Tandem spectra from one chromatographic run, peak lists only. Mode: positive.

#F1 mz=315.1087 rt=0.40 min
86.937 749, 98.980 587, 103.052 602, 106.049 734, 166.087 646, 183.083 661, 185.165 617, 197.157 720, 221.024 999, 222.034 734, 234.111 705, 237.951 690, 239.039 690, 268.013 720

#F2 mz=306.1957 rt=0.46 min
109.974 142, 116.036 142, 129.065 277, 132.101 357, 133.032 140, 147.074 477, 148.070 225, 175.074 587, 201.116 220, 219.129 999, 270.145 140, 288.155 175, 289.146 182, 299.177 162

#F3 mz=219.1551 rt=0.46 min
95.063 275, 107.078 314, 127.835 320, 130.063 275, 132.104 455, 132.127 301, 149.059 263, 173.131 301, 175.084 275, 176.118 999, 177.007 339, 191.098 333, 201.003 263, 217.106 621

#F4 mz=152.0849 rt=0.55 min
107.099 357, 109.037 365, 109.916 341, 110.057 999, 110.976 301, 111.060 373, 118.023 396, 120.022 349, 121.067 404, 126.051 277, 130.084 373, 135.106 452, 145.051 381, 150.112 404

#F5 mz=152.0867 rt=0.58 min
109.041 777, 110.057 666, 128.017 943, 128.987 796, 130.854 833, 131.000 555, 146.994 962, 150.123 999

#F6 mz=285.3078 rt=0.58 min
104.082 640, 110.060 525, 112.054 705, 125.096 743, 141.161 756, 145.051 602, 149.132 564, 187.169 640, 215.197 858, 223.951 999, 226.070 538, 230.227 730, 261.247 538, 265.079 589

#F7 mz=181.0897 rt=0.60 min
97.967 406, 109.099 307, 113.031 472, 119.046 450, 120.055 483, 124.052 725, 135.074 659, 136.033 527, 136.073 428, 139.965 362, 141.955 999, 163.054 307, 168.940 66, 178.970 560

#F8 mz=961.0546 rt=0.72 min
205.109 803, 447.912 999, 489.973 823, 534.750 529, 546.716 411, 585.131 588, 645.048 509, 653.831 744, 700.850 803, 723.520 509, 728.410 979, 747.046 548, 762.809 509, 941.016 685

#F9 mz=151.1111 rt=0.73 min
91.054 492, 110.009 304, 110.060 463, 111.016 782, 118.857 666, 120.031 999, 132.006 478, 134.058 246, 134.944 724, 135.102 724, 143.183 463, 149.020 622

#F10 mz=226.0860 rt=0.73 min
116.071 685, 121.082 999, 137.014 571, 144.996 585, 149.066 785, 154.977 671, 167.869 685, 182.085 571, 182.975 628, 183.116 770, 199.003 685, 207.135 656, 211.110 585, 214.036 756

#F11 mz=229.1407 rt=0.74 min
115.957 438, 116.070 999, 116.992 400, 118.086 866, 143.948 428, 181.064 475, 183.111 675, 185.162 400, 190.115 390, 199.005 400, 205.987 552, 209.021 390, 211.106 514, 227.094 390

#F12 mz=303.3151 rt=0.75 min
100.052 523, 113.057 500, 150.137 511, 154.081 500, 158.991 500, 185.084 488, 191.049 569, 211.942 743, 219.133 534, 285.204 604, 285.279 895, 285.322 581, 286.288 999, 301.121 511

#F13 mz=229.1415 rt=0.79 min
113.057 182, 116.077 196, 118.088 316, 130.097 167, 136.975 156, 140.979 174, 144.048 178, 173.943 164, 183.112 999, 184.132 189, 192.145 160, 199.010 236, 205.999 185, 225.144 167

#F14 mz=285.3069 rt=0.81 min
103.076 517, 111.016 999, 135.120 635, 159.136 600, 172.019 588, 178.963 576, 183.107 541, 192.988 635, 199.941 576, 212.052 505, 215.193 611, 224.064 482, 256.770 565, 265.254 565

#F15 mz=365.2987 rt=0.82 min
115.033 629, 121.093 574, 130.998 574, 142.933 615, 160.130 574, 161.149 588, 194.869 533, 232.156 999, 232.179 671, 249.228 643, 254.895 561, 317.067 561, 325.994 588, 363.221 479

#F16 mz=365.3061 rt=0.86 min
131.002 999, 144.888 726, 160.133 817, 177.069 599, 202.088 817, 213.146 781, 230.043 672, 232.153 654, 233.098 309, 237.080 871, 243.825 617, 314.252 926, 349.249 545, 363.266 563

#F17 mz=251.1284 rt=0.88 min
120.076 441, 131.007 576, 139.039 423, 140.007 504, 166.084 999, 170.008 387, 175.065 378, 204.003 441, 205.069 450, 207.043 477, 210.012 414, 211.091 477, 235.056 387, 249.211 405

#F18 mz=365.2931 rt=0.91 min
155.054 740, 161.138 814, 185.016 962, 188.068 851, 197.990 870, 218.173 833, 232.149 777, 233.156 999, 251.094 666, 274.008 777, 277.153 981, 303.083 721, 320.000 962, 363.225 740

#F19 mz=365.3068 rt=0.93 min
114.090 268, 131.068 303, 160.132 999, 161.138 309, 185.124 315, 185.165 285, 188.071 297, 205.126 357, 210.020 256, 232.073 339, 261.048 375, 272.902 244, 347.254 280, 355.120 244

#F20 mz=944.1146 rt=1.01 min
144.084 999, 147.893 98, 203.082 982, 423.953 737, 531.909 639, 597.912 442, 604.989 327, 626.612 376, 762.841 573, 771.052 508, 782.750 426, 795.770 671, 798.979 409

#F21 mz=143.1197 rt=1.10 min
102.012 555, 102.034 650, 102.056 95, 103.021 698, 111.037 222, 112.033 999, 115.054 618, 118.060 301, 120.058 951, 125.096 856, 125.957 365, 127.116 238, 134.072 841, 136.849 190

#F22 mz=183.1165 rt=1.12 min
112.953 370, 121.969 291, 124.050 331, 125.981 311, 128.987 344, 138.116 324, 141.958 867, 142.033 318, 148.033 311, 158.079 298, 159.965 397, 165.003 298, 181.067 999, 181.164 490

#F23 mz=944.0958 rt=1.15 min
162.178 109, 200.056 563, 244.049 690, 278.084 690, 346.062 745, 365.294 745, 545.316 91, 567.209 763, 585.092 509, 779.469 999, 793.953 944, 813.540 527, 836.661 509, 849.309 400

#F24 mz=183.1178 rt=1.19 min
95.085 505, 97.967 387, 99.047 602, 113.926 462, 124.049 440, 125.027 473, 128.942 451, 132.079 376, 141.897 537, 141.957 892, 159.968 494, 165.081 419, 181.071 999, 181.098 462

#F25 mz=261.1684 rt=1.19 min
132.102 999, 168.981 533, 170.049 465, 182.937 374, 186.070 477, 188.188 306, 189.095 658, 198.110 465, 215.147 374, 220.078 443, 235.270 170, 241.058 545, 244.118 863, 247.963 159

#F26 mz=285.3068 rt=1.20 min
95.083 864, 103.015 796, 115.077 999, 125.096 864, 159.131 694, 178.167 796, 185.154 931, 187.168 711, 219.202 949, 228.202 694, 248.242 796, 253.069 711, 270.917 728, 271.176 779

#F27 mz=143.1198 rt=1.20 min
97.078 495, 107.090 439, 108.089 299, 117.054 290, 120.846 523, 125.096 999, 131.958 355, 143.121 75

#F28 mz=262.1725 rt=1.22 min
117.052 524, 130.054 756, 132.102 512, 142.068 512, 152.114 536, 180.189 561, 188.065 744, 203.008 865, 215.150 634, 234.011 561, 239.174 536, 244.111 999, 244.230 512, 260.091 707

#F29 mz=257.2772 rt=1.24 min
78.011 729, 89.061 761, 117.102 888, 120.023 857, 139.114 857, 143.118 619, 160.142 729, 161.128 745, 168.966 666, 180.069 984, 219.209 698, 223.042 634, 238.200 634, 240.167 999

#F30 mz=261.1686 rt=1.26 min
121.032 495, 130.046 382, 132.101 999, 146.151 356, 147.078 452, 173.112 374, 181.080 391, 198.115 469, 199.114 391, 221.157 382, 222.984 356, 243.198 417, 245.120 382, 251.179 417

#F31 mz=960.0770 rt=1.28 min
114.102 740, 248.910 573, 307.261 629, 346.162 703, 466.093 962, 490.197 592, 624.651 814, 720.867 814, 758.434 999, 784.583 795, 804.760 666, 862.798 740, 874.022 814, 901.802 684

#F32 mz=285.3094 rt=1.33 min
97.098 745, 103.078 914, 107.047 812, 110.105 948, 123.114 965, 153.127 779, 158.810 931, 173.167 796, 187.168 999, 191.005 846, 206.199 914, 230.218 745, 268.280 931, 269.020 796

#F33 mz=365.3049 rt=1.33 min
134.880 640, 159.013 625, 160.128 999, 191.836 796, 214.086 609, 232.164 531, 251.088 718, 272.895 718, 299.938 546, 303.044 656, 305.231 562, 319.129 734, 328.204 546, 345.189 874

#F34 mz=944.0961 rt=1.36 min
149.954 823, 183.099 745, 478.866 725, 552.987 627, 664.693 803, 785.868 784, 811.719 725, 818.349 862, 835.677 705, 855.776 764, 859.815 999, 860.462 862, 869.047 940, 888.982 823

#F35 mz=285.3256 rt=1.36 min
112.075 733, 125.138 799, 135.111 816, 146.977 700, 173.183 683, 185.086 816, 194.794 999, 195.002 899, 229.214 883, 236.994 733, 237.227 983, 238.876 799, 268.159 799, 283.271 866

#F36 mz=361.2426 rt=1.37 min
93.947 205, 144.099 196, 183.102 201, 197.145 186, 211.062 143, 230.109 999, 230.152 53, 232.076 191, 243.139 148, 343.103 177, 344.179 301, 359.110 215, 359.189 263

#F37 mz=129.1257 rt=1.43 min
100.091 999, 110.970 881, 113.023 862, 113.063 979, 127.033 529

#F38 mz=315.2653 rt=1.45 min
115.044 806, 120.905 736, 128.107 999, 158.928 701, 169.064 929, 199.002 491, 221.030 613, 221.981 561, 226.954 789, 245.032 666, 252.091 596, 264.234 508, 268.267 841, 302.989 631

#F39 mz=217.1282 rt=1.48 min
102.052 721, 116.090 203, 131.000 943, 136.926 795, 154.987 999, 163.909 869, 174.999 740, 201.074 573, 214.928 924, 215.091 647, 215.170 962, 217.127 759

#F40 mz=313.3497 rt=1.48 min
86.909 348, 149.006 419, 176.020 339, 181.074 428, 207.978 553, 211.149 518, 215.053 392, 221.032 999, 239.147 330, 252.237 473, 256.050 366, 271.261 508, 279.230 419, 297.246 348

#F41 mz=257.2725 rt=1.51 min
89.056 467, 105.979 477, 117.093 532, 121.095 449, 163.153 806, 164.929 504, 202.209 477, 211.068 522, 211.100 504, 215.988 532, 223.043 467, 239.146 999, 241.049 568, 242.125 504

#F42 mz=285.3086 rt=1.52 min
101.059 577, 135.111 544, 144.103 522, 146.967 500, 149.134 533, 150.130 533, 167.139 710, 167.992 610, 181.157 522, 202.968 511, 206.986 577, 215.201 999, 240.228 555, 247.233 544

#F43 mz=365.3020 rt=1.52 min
131.069 494, 134.965 595, 142.118 999, 155.984 595, 160.131 797, 201.045 539, 231.954 561, 232.153 483, 233.153 449, 251.028 460, 251.075 516, 275.234 685, 305.084 472, 354.374 505

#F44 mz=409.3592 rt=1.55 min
148.986 585, 203.973 585, 218.184 740, 225.113 603, 247.143 706, 279.021 517, 301.132 999, 302.113 827, 321.026 930, 347.307 895, 352.914 551, 367.256 913, 371.275 706, 383.015 775

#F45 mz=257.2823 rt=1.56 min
109.101 678, 133.085 963, 139.109 714, 149.044 517, 153.127 732, 158.106 821, 171.899 642, 188.000 571, 195.122 821, 211.042 874, 216.012 767, 223.059 999, 238.218 624, 239.159 571

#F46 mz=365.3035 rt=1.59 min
93.945 161, 160.131 999, 161.141 201, 163.079 249, 225.155 188, 232.155 414, 233.150 209, 250.102 201, 261.013 240, 268.909 170, 276.282 218, 298.001 201, 305.269 183, 307.114 209

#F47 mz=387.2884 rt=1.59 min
146.114 347, 195.075 463, 198.907 547, 200.952 568, 226.112 494, 231.079 389, 231.170 999, 259.106 410, 294.962 347, 295.238 494, 309.007 641, 311.928 421, 321.251 452, 360.246 694

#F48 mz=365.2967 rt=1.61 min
104.058 641, 119.093 589, 133.090 441, 142.018 505, 145.003 484, 160.131 977, 215.109 400, 226.151 421, 232.152 999, 266.331 568, 276.934 589, 282.131 441, 304.129 536, 307.153 389

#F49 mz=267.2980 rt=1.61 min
109.103 416, 125.132 344, 131.002 352, 173.023 431, 177.006 999, 210.075 336, 221.024 336, 222.102 384, 229.024 424, 249.218 559, 249.259 336, 265.071 360, 265.153 360, 265.215 344

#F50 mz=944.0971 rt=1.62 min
156.074 835, 244.049 781, 246.996 636, 341.866 654, 360.359 799, 362.989 672, 471.828 981, 509.002 581, 576.899 672, 639.208 999, 692.817 763, 849.906 581, 853.524 672, 886.006 618

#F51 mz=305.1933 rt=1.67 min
125.067 907, 190.991 999, 209.147 648, 257.054 444, 259.046 500, 267.277 500, 270.868 555, 285.282 629, 286.281 666

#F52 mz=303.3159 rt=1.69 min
90.932 829, 130.063 872, 139.039 723, 149.059 872, 169.077 893, 198.049 850, 209.153 893, 211.091 680, 221.116 723, 244.979 701, 245.085 999, 285.274 617, 286.280 872, 287.197 744

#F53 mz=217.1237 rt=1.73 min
131.004 832, 138.092 666, 144.082 999, 174.024 814, 174.983 666, 197.005 259, 215.050 888

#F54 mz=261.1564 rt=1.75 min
151.893 903, 167.109 826, 172.037 730, 174.986 615, 188.066 864, 188.193 864, 213.105 922, 213.937 999, 214.048 845, 221.027 864, 228.969 672, 245.135 634, 250.054 269, 259.154 346

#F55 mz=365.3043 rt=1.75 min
111.944 429, 131.070 305, 142.125 338, 160.134 999, 232.752 446, 235.013 429, 244.102 355, 278.987 404, 279.130 355, 282.897 380, 285.285 396, 307.861 413, 321.123 454, 330.906 314

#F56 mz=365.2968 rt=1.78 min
98.974 752, 102.090 571, 131.070 532, 145.010 571, 160.133 609, 216.102 649, 232.154 999, 233.156 675, 235.016 532, 285.288 532, 300.103 571, 327.224 662, 338.178 545, 349.141 596

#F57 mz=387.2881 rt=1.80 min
160.124 749, 185.070 772, 202.020 953, 228.879 999, 234.151 931, 276.914 567, 283.275 522, 294.200 817, 325.254 658, 338.932 953, 366.280 817, 371.236 704, 382.656 590, 385.296 658

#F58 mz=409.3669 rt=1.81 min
103.102 823, 160.127 764, 179.008 720, 185.040 470, 218.171 999, 223.094 602, 231.058 632, 232.986 617, 245.082 720, 274.034 749, 276.212 500, 280.965 543, 341.156 485, 356.208 573

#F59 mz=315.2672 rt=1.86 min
120.092 706, 146.917 861, 194.994 706, 212.246 758, 220.031 861, 223.092 947, 241.043 809, 253.119 879, 254.162 879, 258.069 792, 281.145 740, 297.235 999, 313.068 706, 313.103 792

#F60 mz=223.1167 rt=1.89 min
109.062 489, 162.970 489, 175.027 542, 181.093 574, 182.977 999, 184.959 500, 188.019 627, 189.087 478, 189.109 595, 197.103 478, 201.102 638, 207.026 478, 209.092 659, 218.893 500

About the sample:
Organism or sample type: Homo sapiens
Mass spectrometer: maXis
Sample: clinical group: healthy; material: skin swab; method: electrospray ionization (positive), C18 reverse phase, maXis Impact; extract: ethanol-water (1:1)
Study: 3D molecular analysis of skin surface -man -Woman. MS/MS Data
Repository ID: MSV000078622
